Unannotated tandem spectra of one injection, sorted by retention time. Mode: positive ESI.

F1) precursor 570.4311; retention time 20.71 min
[95.088   38% | 314.132   100% | 315.145   51% | 318.098   47% | 321.290   39% | 339.282   38% | 342.141   74% | 345.177   32% | 357.267   39% | 363.019   38% | 413.276   37% | 415.276   43% | 424.235   37% | 534.354   44% | 551.221   42% | 554.263   33% | 567.305   43% | 568.321   96%]

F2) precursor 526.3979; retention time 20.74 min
[327.197   38% | 329.159   24% | 335.250   52% | 353.249   83% | 355.228   29% | 356.247   30% | 382.187   24% | 457.276   100% | 471.300   27% | 475.310   31% | 476.255   23% | 491.281   24% | 492.285   26% | 509.369   43% | 510.333   50% | 511.435   26% | 524.328   82% | 526.393   61%]

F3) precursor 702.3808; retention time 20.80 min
[284.336   32% | 285.325   7% | 293.206   6% | 333.208   9% | 357.291   7% | 367.295   5% | 385.309   5% | 390.294   4% | 391.249   5% | 392.268   18% | 409.251   4% | 414.290   4% | 443.301   8% | 539.318   63% | 540.327   23% | 700.230   4% | 700.432   11% | 702.388   100%]

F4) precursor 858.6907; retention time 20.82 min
[350.294   6% | 367.302   94% | 368.306   84% | 369.313   16% | 370.305   5% | 385.314   52% | 386.317   47% | 387.324   9% | 403.324   11% | 438.362   96% | 439.365   100% | 440.368   21% | 441.252   5% | 443.315   5% | 468.374   5% | 824.639   7% | 842.666   28% | 843.670   15%]

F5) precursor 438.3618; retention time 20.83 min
[95.081   1% | 105.070   7% | 107.086   4% | 113.098   1% | 119.085   2% | 121.101   1% | 145.106   1% | 349.292   6% | 350.296   1% | 351.303   1% | 367.303   100% | 368.306   25% | 369.310   6% | 385.314   47% | 386.320   11% | 387.326   3% | 403.314   2%]

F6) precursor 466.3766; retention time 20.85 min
[95.077   3% | 105.073   11% | 109.092   3% | 119.086   4% | 133.099   3% | 287.201   3% | 349.301   3% | 377.272   4% | 379.300   3% | 395.299   77% | 396.299   25% | 397.314   100% | 398.320   14% | 413.309   46% | 414.306   10% | 415.324   49% | 416.318   4% | 464.253   5%]

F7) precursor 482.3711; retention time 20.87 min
[105.074   42% | 110.059   100% | 111.075   28% | 115.075   41% | 117.094   27% | 132.076   31% | 283.176   47% | 309.249   25% | 340.201   21% | 383.196   24% | 403.259   23% | 409.310   37% | 422.264   25% | 453.182   29% | 464.309   33% | 465.346   54% | 466.354   30% | 480.335   47%]

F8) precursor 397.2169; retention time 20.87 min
[98.094   1% | 105.083   1% | 132.088   1% | 270.239   6% | 271.245   1% | 272.129   7% | 273.130   1% | 283.248   1% | 318.225   1% | 321.123   1% | 333.243   1% | 334.215   1% | 341.151   29% | 342.159   4% | 379.292   1% | 380.288   1% | 395.291   2% | 397.217   100%]

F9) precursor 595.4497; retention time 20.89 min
[284.339   5% | 346.155   2% | 362.226   2% | 363.274   5% | 364.246   3% | 435.262   3% | 443.296   3% | 459.289   2% | 513.376   17% | 536.305   2% | 539.264   3% | 540.227   2% | 576.225   2% | 592.356   3% | 593.144   3% | 593.333   4% | 593.442   4% | 595.449   100%]

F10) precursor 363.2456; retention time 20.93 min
[91.053   21% | 106.063   45% | 107.076   20% | 118.070   100% | 120.083   18% | 132.079   66% | 133.107   23% | 144.079   20% | 174.132   67% | 286.301   21% | 290.146   17% | 295.238   21% | 301.165   21% | 305.170   28% | 327.168   19% | 344.209   24% | 345.306   19% | 361.218   20%]

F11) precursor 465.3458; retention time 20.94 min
[105.071   27% | 291.085   21% | 347.212   30% | 369.272   24% | 381.300   21% | 386.186   21% | 392.106   22% | 394.197   21% | 395.301   100% | 396.296   31% | 397.327   64% | 411.281   70% | 413.305   81% | 414.289   41% | 415.320   37% | 433.247   27% | 445.340   29% | 447.283   34%]

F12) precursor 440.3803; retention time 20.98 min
[105.070   5% | 107.087   4% | 109.101   3% | 113.096   3% | 119.084   2% | 281.233   3% | 351.310   41% | 352.311   11% | 357.284   3% | 367.304   6% | 368.304   2% | 369.319   100% | 370.322   24% | 371.331   3% | 385.310   3% | 386.319   3% | 387.330   32% | 388.336   7%]

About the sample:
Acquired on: micrOTOF-Q II
Study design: Marine bacterial isolates were grown in A1 liquid medium and extracted with ethyl acetate for molecular networking. The runs cover different isolates plus a medium control.
Preparation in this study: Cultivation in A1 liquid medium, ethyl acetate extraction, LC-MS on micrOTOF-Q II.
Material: culture extract
Run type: medium control
Medium: A1 liquid medium
Extract: ethyl acetate
Project: Dataset Creation from GNPS Molcular Networking - LOTE03
Accession: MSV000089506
